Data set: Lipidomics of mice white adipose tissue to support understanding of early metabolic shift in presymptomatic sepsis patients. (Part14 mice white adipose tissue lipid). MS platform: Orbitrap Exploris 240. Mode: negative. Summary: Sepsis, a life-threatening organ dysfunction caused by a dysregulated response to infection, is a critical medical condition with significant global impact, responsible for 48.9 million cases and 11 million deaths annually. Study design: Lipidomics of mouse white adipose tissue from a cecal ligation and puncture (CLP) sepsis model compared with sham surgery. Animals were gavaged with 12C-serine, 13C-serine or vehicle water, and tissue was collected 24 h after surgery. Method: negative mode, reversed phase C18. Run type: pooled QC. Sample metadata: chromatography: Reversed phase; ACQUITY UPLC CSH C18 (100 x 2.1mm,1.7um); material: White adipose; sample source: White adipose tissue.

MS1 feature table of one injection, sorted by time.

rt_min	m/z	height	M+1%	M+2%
2.29	701.021	2.7e5	-	-
2.29	451.059	2.7e5	-	-
2.30	663.974	1.2e6	43	36
2.30	661.975	1.0e6	51	-
2.30	1128.148	4.3e5	98	-
2.34	501.087	1.9e6	-	-
2.34	549.089	9.8e5	-	-
2.34	594.014	8.8e5	-	-
2.35	524.112	1.5e6	-	-
2.37	203.074	2.0e6	-	-
2.37	431.033	1.7e6	-	-
2.37	533.118	1.3e6	-	-
2.37	227.491	9.5e5	-	-
2.37	513.114	9.2e5	-	-
2.38	552.147	9.8e5	-	-
2.39	339.199	2.3e6	-	-
2.39	297.153	2.3e6	-	-
2.39	704.395	2.2e6	54	-
2.39	201.071	2.0e6	-	-
2.39	441.207	2.0e6	-	-
2.39	379.158	1.9e6	-	-
2.39	421.226	1.6e6	-	-
2.39	551.148	1.5e6	-	-
2.39	466.151	9.9e5	-	-
2.39	398.131	8.7e5	-	-
2.39	502.085	7.4e5	-	-
2.40	642.395	2.3e6	-	-
2.40	460.132	1.9e6	-	-
2.40	444.068	1.1e6	-	-
2.40	684.338	1.0e6	-	-
2.40	694.366	9.7e5	-	-
2.40	277.184	8.4e5	-	-
2.40	909.677	7.9e5	-	-
2.40	249.978	6.6e5	-	-
2.41	521.083	2.7e6	-	-
2.41	675.441	1.3e6	-	-
2.41	464.154	1.2e6	-	-
2.41	967.195	1.1e6	-	-
2.41	966.195	8.3e5	-	-
2.42	731.066	2.7e6	-	-
